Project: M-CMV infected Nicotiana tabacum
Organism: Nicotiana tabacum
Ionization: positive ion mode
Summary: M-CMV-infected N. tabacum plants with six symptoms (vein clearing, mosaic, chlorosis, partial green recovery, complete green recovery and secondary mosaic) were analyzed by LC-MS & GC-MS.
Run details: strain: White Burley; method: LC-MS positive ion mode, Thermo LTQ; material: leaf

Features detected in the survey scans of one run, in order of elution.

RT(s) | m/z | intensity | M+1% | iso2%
193 | 726.5 | 2.7e4 | 48 | -
193 | 447.4 | 2.4e4 | - | -
193 | 348.3 | 2.3e4 | - | -
193 | 511.4 | 2.0e4 | - | -
193 | 298.1 | 1.7e4 | - | -
193 | 470.6 | 1.6e4 | - | -
194 | 540.2 | 3.8e4 | 33 | -
194 | 545.5 | 1.5e4 | - | -
194 | 700.2 | 3.0e4 | - | -
194 | 300.1 | 1.7e4 | - | -
194 | 359.2 | 1.3e4 | - | -
194 | 426.2 | 1.2e4 | - | -
195 | 347.4 | 3.2e4 | - | -
195 | 468.1 | 2.9e4 | 24 | -
195 | 211.1 | 2.1e4 | - | -
195 | 346.3 | 1.7e4 | - | -
195 | 370.2 | 1.4e4 | - | -
195 | 405.4 | 1.3e4 | - | -
195 | 189.1 | 4.6e4 | - | -
195 | 190.1 | 3.2e4 | - | -
195 | 807.5 | 1.9e4 | - | -
195 | 246.0 | 1.8e4 | - | -
196 | 492.2 | 4.4e4 | 32 | 19
196 | 231.2 | 2.4e4 | - | -
196 | 497.4 | 1.7e4 | - | -
196 | 434.1 | 1.7e4 | - | -
196 | 293.2 | 1.3e4 | - | -
196 | 685.7 | 5.9e4 | 39 | -
196 | 194.2 | 3.8e4 | - | -
196 | 226.2 | 3.1e4 | - | -
196 | 487.1 | 1.6e4 | - | -
196 | 499.9 | 1.5e4 | - | -
196 | 488.2 | 1.5e4 | - | -
196 | 440.6 | 1.3e4 | - | -
196 | 423.3 | 1.3e4 | - | -
196 | 508.7 | 1.3e4 | - | -
196 | 172.1 | 6.9e4 | - | -
196 | 296.2 | 5.7e4 | 31 | -
196 | 295.3 | 4.4e4 | - | -
196 | 294.4 | 1.5e4 | - | -
196 | 567.6 | 1.3e4 | - | -
197 | 540.1 | 4.8e4 | 27 | -
197 | 216.2 | 2.0e4 | - | -
197 | 324.2 | 1.9e4 | - | -
197 | 269.2 | 1.9e4 | - | -
197 | 521.5 | 1.5e4 | 44 | -
197 | 240.2 | 6.0e4 | - | -
197 | 268.1 | 5.5e4 | - | -
197 | 404.2 | 4.8e4 | - | -
197 | 219.0 | 4.0e4 | - | -
197 | 257.1 | 2.6e4 | - | -
197 | 409.3 | 1.8e4 | - | -
197 | 273.2 | 1.8e4 | - | -
197 | 309.3 | 1.4e4 | - | -
197 | 534.3 | 1.2e4 | - | -
198 | 159.1 | 6.9e4 | - | -
198 | 458.6 | 2.8e4 | - | -
198 | 481.4 | 2.0e4 | 46 | -
198 | 459.6 | 1.9e4 | - | -
198 | 516.0 | 1.8e4 | - | -
198 | 403.5 | 1.6e4 | - | -
198 | 535.7 | 1.4e4 | - | -
198 | 491.3 | 1.3e4 | - | -
198 | 644.2 | 4.1e4 | 24 | 8
198 | 160.2 | 2.1e4 | - | -
199 | 462.4 | 3.0e4 | - | -
199 | 463.5 | 2.3e4 | 38 | -
199 | 431.3 | 1.2e4 | - | -
199 | 379.3 | 3.3e4 | 38 | 23
199 | 225.1 | 2.5e4 | - | -
199 | 105.1 | 4.4e4 | - | -
199 | 523.4 | 2.1e4 | - | -
199 | 518.3 | 1.9e4 | - | -
199 | 524.4 | 1.4e4 | - | -
200 | 343.2 | 6.5e4 | 30 | -
200 | 365.4 | 1.8e4 | - | -
200 | 362.3 | 1.8e4 | - | -
200 | 445.2 | 1.3e4 | 48 | -
200 | 406.1 | 1.2e4 | - | -
200 | 337.2 | 2.9e4 | - | -
200 | 276.1 | 1.2e4 | - | -
201 | 688.2 | 4.5e4 | 29 | -
201 | 307.2 | 3.3e4 | - | -
201 | 726.4 | 4.6e4 | 45 | -
201 | 85.1 | 3.2e4 | - | -
201 | 315.1 | 1.9e4 | - | -
201 | 222.1 | 1.8e4 | - | -
202 | 294.5 | 2.5e4 | - | -
202 | 130.1 | 2.0e4 | - | -
202 | 223.1 | 1.8e4 | - | -
202 | 685.9 | 1.8e4 | - | -
202 | 520.1 | 3.1e4 | 25 | -
202 | 837.7 | 2.9e4 | 54 | -
202 | 259.3 | 1.5e4 | - | -
202 | 326.2 | 1.3e4 | - | -
203 | 564.6 | 3.3e4 | 47 | -
203 | 230.1 | 1.4e4 | - | -
203 | 308.2 | 1.4e4 | - | -
203 | 268.1 | 4.7e4 | 26 | -
203 | 229.1 | 2.2e4 | - | -
203 | 429.4 | 1.7e4 | - | -
203 | 343.2 | 3.0e4 | - | -
204 | 685.6 | 1.8e4 | 67 | -
204 | 411.4 | 1.7e4 | - | -
204 | 406.2 | 1.4e4 | - | -
204 | 430.3 | 1.4e4 | - | -
204 | 427.7 | 1.2e4 | - | -
204 | 426.9 | 1.2e4 | - | -
204 | 435.4 | 1.2e4 | - | -
204 | 86.3 | 3.0e4 | - | -
204 | 543.4 | 1.9e4 | 45 | -
204 | 233.1 | 1.9e4 | - | -
204 | 357.2 | 1.9e4 | - | -
204 | 541.4 | 1.9e4 | - | -
204 | 869.8 | 1.4e4 | 73 | -
205 | 538.1 | 5.9e4 | 41 | -
205 | 536.1 | 2.7e4 | - | -
205 | 535.2 | 1.7e4 | - | -
205 | 552.1 | 1.3e4 | - | -
205 | 573.4 | 1.2e4 | - | -
205 | 869.5 | 1.4e4 | 73 | -
205 | 384.1 | 1.3e4 | - | -
206 | 718.2 | 3.5e4 | 43 | -
206 | 270.2 | 2.3e4 | - | -
206 | 717.6 | 2.1e4 | - | -
206 | 131.1 | 1.7e4 | - | -
206 | 345.6 | 1.3e4 | - | -
207 | 303.4 | 4.6e4 | - | -
207 | 518.2 | 2.3e4 | - | -
207 | 173.1 | 5.3e4 | - | -
207 | 182.9 | 4.4e4 | - | -
207 | 92.1 | 2.8e4 | - | -
207 | 443.0 | 2.4e4 | - | -
207 | 224.1 | 2.0e4 | - | -
207 | 312.4 | 1.9e4 | - | -
207 | 191.1 | 1.6e4 | - | -
207 | 714.7 | 1.5e4 | - | -
207 | 242.2 | 1.4e4 | - | -
208 | 214.1 | 4.0e4 | - | -
208 | 192.1 | 4.7e4 | - | -
208 | 313.3 | 2.9e4 | - | -
208 | 608.4 | 2.4e4 | - | -
208 | 508.2 | 1.6e4 | - | -
209 | 379.3 | 4.3e4 | 28 | -
209 | 378.1 | 3.8e4 | - | -
209 | 377.2 | 2.6e4 | - | -
209 | 176.1 | 2.4e4 | - | -
209 | 208.1 | 1.8e4 | - | -
209 | 383.5 | 1.5e4 | - | -
209 | 664.2 | 1.3e4 | - | -
210 | 347.4 | 2.2e4 | - | -
210 | 482.2 | 2.1e4 | 49 | -
210 | 538.2 | 3.3e4 | - | -
210 | 446.2 | 2.3e4 | - | -
210 | 272.2 | 1.7e4 | - | -
210 | 537.4 | 1.5e4 | - | -
210 | 467.9 | 1.2e4 | - | -
210 | 292.2 | 3.0e4 | - | -
210 | 231.2 | 1.8e4 | - | -
210 | 293.3 | 1.4e4 | - | -
211 | 128.1 | 1.9e4 | - | -
211 | 292.5 | 1.9e4 | - | -
211 | 361.3 | 1.5e4 | - | -
211 | 173.1 | 6.5e4 | - | -
211 | 326.2 | 5.8e4 | 34 | 23
211 | 331.3 | 2.4e4 | - | -
211 | 129.0 | 2.4e4 | - | -
211 | 175.1 | 1.8e4 | - | -
211 | 82.3 | 1.5e4 | - | -
212 | 305.1 | 3.8e4 | - | -
212 | 119.0 | 2.9e4 | - | -
212 | 245.6 | 1.7e4 | - | -
212 | 355.3 | 1.4e4 | - | -
212 | 440.8 | 1.3e4 | - | -
212 | 108.0 | 1.3e4 | - | -
212 | 395.3 | 1.8e4 | 43 | -
212 | 306.2 | 1.6e4 | - | -
212 | 221.2 | 1.6e4 | - | -
212 | 839.4 | 1.5e4 | 40 | -
212 | 350.1 | 1.5e4 | - | -
212 | 444.2 | 1.5e4 | - | -
213 | 666.8 | 5.3e4 | 62 | 14
213 | 570.2 | 5.0e4 | 23 | -
213 | 394.5 | 1.7e4 | - | -
213 | 80.2 | 1.9e4 | - | -
213 | 453.4 | 1.5e4 | - | -
213 | 89.1 | 1.5e4 | - | -
214 | 335.4 | 2.9e4 | - | -
214 | 178.2 | 2.4e4 | - | -
214 | 468.1 | 1.7e4 | 45 | -
214 | 652.6 | 1.2e4 | - | -
214 | 344.3 | 3.4e4 | - | -
214 | 345.4 | 2.2e4 | - | -
214 | 343.4 | 2.0e4 | - | -
215 | 313.2 | 2.2e4 | - | -
215 | 426.9 | 1.9e4 | - | -
215 | 712.4 | 1.2e4 | - | -
215 | 406.1 | 3.9e4 | - | -
215 | 450.0 | 2.6e4 | - | -
215 | 312.1 | 2.2e4 | - | -
